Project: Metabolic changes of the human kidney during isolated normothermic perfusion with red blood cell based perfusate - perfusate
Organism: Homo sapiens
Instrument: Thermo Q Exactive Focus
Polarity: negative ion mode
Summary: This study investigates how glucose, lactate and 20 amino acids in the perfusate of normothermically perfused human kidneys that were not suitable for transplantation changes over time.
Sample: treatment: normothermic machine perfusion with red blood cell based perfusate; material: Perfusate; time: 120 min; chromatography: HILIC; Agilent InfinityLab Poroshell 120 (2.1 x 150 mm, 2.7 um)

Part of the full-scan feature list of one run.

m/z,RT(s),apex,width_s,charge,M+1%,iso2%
154.051,18,3.1e4,2,-,-,-
113.061,18,3.0e4,2,-,-,-
231.943,19,8.7e4,3,-,-,-
117.019,19,3.4e4,17,-,-,-
356.941,19,3.2e4,5,-,-,-
250.063,19,2.9e4,4,-,-,-
194.856,20,6.4e4,58,-,-,-
196.853,20,5.6e4,58,-,-,-
180.956,20,3.0e4,69,-,-,-
156.921,22,4.4e4,28,-,-,-
112.001,23,3.4e4,16,-,-,-
143.915,23,4.3e4,55,-,-,-
196.903,24,8.7e4,49,-,-,-
87.045,24,2.2e5,41,-,-,-
151.043,24,4.0e4,48,-,-,-
156.998,25,1.3e5,74,-,-,-
98.967,25,3.9e4,72,-,-,-
192.911,26,1.1e5,50,-,-,-
125.900,26,3.9e4,10,-,-,-
178.963,39,3.3e4,64,-,-,-
125.900,39,3.4e4,7,-,-,-
198.954,41,3.1e4,68,-,-,-
371.055,41,5.2e4,56,-,-,-
157.976,41,3.9e4,70,-,-,-
125.900,42,4.3e4,7,-,-,-
276.931,43,4.2e4,57,-,-,-
134.080,43,3.6e4,70,-,-,-
96.986,44,8.1e4,57,-,-,-
194.093,44,5.4e4,73,-,-,-
125.900,48,3.3e4,7,-,-,-
136.863,51,6.8e4,53,-,-,-
214.047,53,4.9e4,72,-,-,-
157.006,55,4.9e4,73,-,-,-
217.878,55,4.8e4,45,-,-,-
125.900,55,3.5e4,17,-,-,-
214.081,62,2.8e4,3,-,-,-
175.124,62,7.1e4,78,-,-,-
433.140,62,4.3e4,4,1,25,-
200.020,63,5.0e4,4,-,-,-
134.865,64,2.1e5,52,-,-,-
321.210,66,3.6e4,4,-,-,-
279.163,66,8.3e4,4,1,17,-
315.974,66,6.6e4,3,-,-,-
337.205,66,3.9e4,4,-,-,-
222.077,66,3.5e4,4,-,-,-
309.174,67,1.4e5,4,1,18,-
213.022,67,6.8e4,4,-,-,-
188.986,68,1.2e5,4,-,-,-
353.200,68,6.3e4,4,1,18,-
125.900,68,3.3e4,5,-,-,-
206.929,68,5.2e4,4,-,-,-
192.078,68,4.1e4,72,-,-,-
208.926,68,3.8e4,4,-,-,-
156.912,68,3.3e4,52,-,-,-
230.012,69,9.4e4,3,-,-,-
158.956,69,8.1e4,74,-,-,-
183.005,69,4.5e4,4,-,-,-
397.226,69,2.9e4,4,-,-,-
160.954,69,7.6e4,74,-,-,-
271.984,69,5.5e4,4,-,-,-
125.900,69,3.1e4,4,-,-,-
367.158,70,1.9e5,3,1,22,-
182.009,70,1.6e5,4,1,7,-
210.088,70,1.5e5,73,-,-,-
250.145,71,6.9e4,24,-,-,-
315.136,71,4.2e4,4,-,-,-
176.983,72,1.2e5,72,-,-,-
289.075,72,1.2e5,3,1,11,-
369.174,72,1.7e5,5,1,21,-
178.880,72,1.7e5,3,-,-,-
179.918,72,1.1e5,4,-,-,-
146.908,72,9.5e4,4,-,-,-
180.879,72,7.7e4,2,-,-,-
181.917,72,4.8e4,4,-,-,-
148.906,73,4.2e4,4,-,-,-
695.310,74,1.5e5,18,1,37,9
91.022,74,7.4e4,2,-,-,-
238.077,75,2.4e5,5,2,25,-
140.986,75,5.9e4,71,-,-,-
241.144,75,4.6e4,4,-,-,-
371.120,76,1.0e5,16,1,23,-
388.155,76,4.6e4,5,-,-,-
91.022,78,2.2e5,8,-,-,-
367.212,78,1.6e5,5,1,21,-
215.138,78,4.4e4,72,-,-,-
376.073,78,4.4e4,3,-,-,-
194.082,78,3.9e4,11,-,-,-
526.090,78,3.1e4,5,-,-,-
373.099,78,6.1e4,5,-,-,-
239.024,78,5.9e4,3,-,-,-
136.863,78,5.2e4,7,-,-,-
92.034,78,4.8e4,71,-,-,-
219.139,78,3.6e4,11,-,-,-
253.075,78,3.5e4,13,-,-,-
265.181,78,3.5e4,12,-,-,-
211.134,79,8.5e4,5,-,-,-
163.113,79,1.2e5,3,-,-,-
344.037,79,3.1e4,66,-,-,-
196.912,79,3.0e4,6,-,-,-
221.104,79,2.2e5,74,-,-,-
